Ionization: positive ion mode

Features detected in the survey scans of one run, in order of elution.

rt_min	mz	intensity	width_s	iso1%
6.33	792.434	5.3e3	2	-
6.33	143.952	4.7e3	5	-
6.33	540.312	4.7e3	5	-
6.33	775.985	2.9e4	3	82
6.33	260.159	1.4e4	3	55
6.33	297.146	1.3e4	5	-
6.33	527.301	1.1e4	4	-
6.33	482.744	1.1e4	3	-
6.33	805.462	9.3e3	5	77
6.33	268.318	8.6e3	5	-
6.33	357.194	8.3e3	3	34
6.33	275.634	7.4e3	6	-
6.33	543.271	7.4e3	5	56
6.33	523.799	5.5e3	3	-
6.34	289.177	2.3e4	5	41
6.34	564.314	2.0e4	6	37
6.34	351.202	1.6e4	4	56
6.34	374.190	1.2e4	6	-
6.34	534.786	1.0e4	3	36
6.34	342.337	1.0e4	5	23
6.34	543.278	7.7e3	3	54
6.34	493.793	6.3e3	6	-
6.34	566.297	5.2e3	4	-
6.34	564.778	5.1e3	4	-
6.34	765.977	2.5e4	3	89
6.34	797.474	1.2e4	4	80
6.34	240.099	1.2e4	6	-
6.34	642.361	1.1e4	6	-
6.34	565.782	1.1e4	4	-
6.34	598.277	1.1e4	5	-
6.34	559.384	9.0e3	5	-
6.34	529.320	7.3e3	3	36
6.34	557.288	6.6e3	5	-
6.34	351.870	6.1e3	5	45
6.34	895.667	6.0e3	2	-
6.34	768.003	5.7e3	3	101
6.35	557.798	1.2e4	5	-
6.35	553.795	9.3e3	4	54
6.35	521.334	5.6e3	4	-
6.35	281.669	4.6e3	3	-
6.35	597.282	3.4e4	4	-
6.35	522.589	2.1e4	2	-
6.35	318.119	9.0e3	4	-
6.35	586.302	6.3e3	4	-
6.35	788.985	6.1e3	3	103
6.36	332.332	3.0e4	3	22
6.36	318.114	8.2e3	3	31
6.36	602.274	7.4e3	3	-
6.36	310.623	5.2e3	2	-
6.36	400.703	1.6e4	2	-
6.36	301.635	1.5e4	4	38
6.36	322.636	5.0e3	3	-
6.37	471.331	2.4e4	4	-
6.37	603.296	1.7e4	3	26
6.37	555.293	1.1e4	5	-
6.37	306.129	8.2e3	5	30
6.37	611.249	7.8e3	5	-
6.37	618.246	5.4e3	4	-
6.37	299.170	4.7e3	5	-
6.37	612.350	3.8e4	5	27
6.37	399.252	3.6e4	3	-
6.37	422.324	1.2e4	3	-
6.37	521.789	5.8e3	3	-
6.38	421.233	3.9e4	3	-
6.38	427.306	3.3e4	4	-
6.38	509.286	5.6e3	4	-
6.38	325.651	5.5e3	4	-
6.38	156.041	5.3e3	6	-
6.38	246.129	5.2e3	2	-
6.38	465.260	4.7e3	4	-
6.38	383.278	2.4e4	4	-
6.38	472.361	2.4e4	3	-
6.38	428.334	2.2e4	3	26
6.38	271.154	9.4e3	4	-
6.38	110.009	8.5e3	5	-
6.39	507.302	3.0e4	4	46
6.39	473.267	2.3e4	4	24
6.39	97.992	2.1e4	5	-
6.39	570.345	1.8e4	5	27
6.39	435.288	1.4e4	6	-
6.39	531.268	1.3e4	3	-
6.39	123.040	7.6e3	6	-
6.39	130.966	7.4e3	7	-
6.39	112.978	5.9e3	6	-
6.39	356.276	5.5e3	3	-
6.39	255.942	4.7e3	3	-
6.39	315.179	4.6e3	5	-
6.39	337.274	2.2e4	4	22
6.39	118.066	1.5e4	41	-
6.39	84.960	1.5e4	4	-
6.39	214.918	1.5e4	5	-
6.39	142.977	1.5e4	5	-
6.39	384.307	9.3e3	3	27
6.39	143.996	7.9e3	4	-
6.39	167.013	6.2e3	4	-
6.40	317.211	1.8e4	2	19
6.40	547.234	1.2e4	3	24
6.40	277.216	1.1e4	3	-
6.40	279.092	1.1e4	6	-
6.40	303.232	8.2e3	6	23
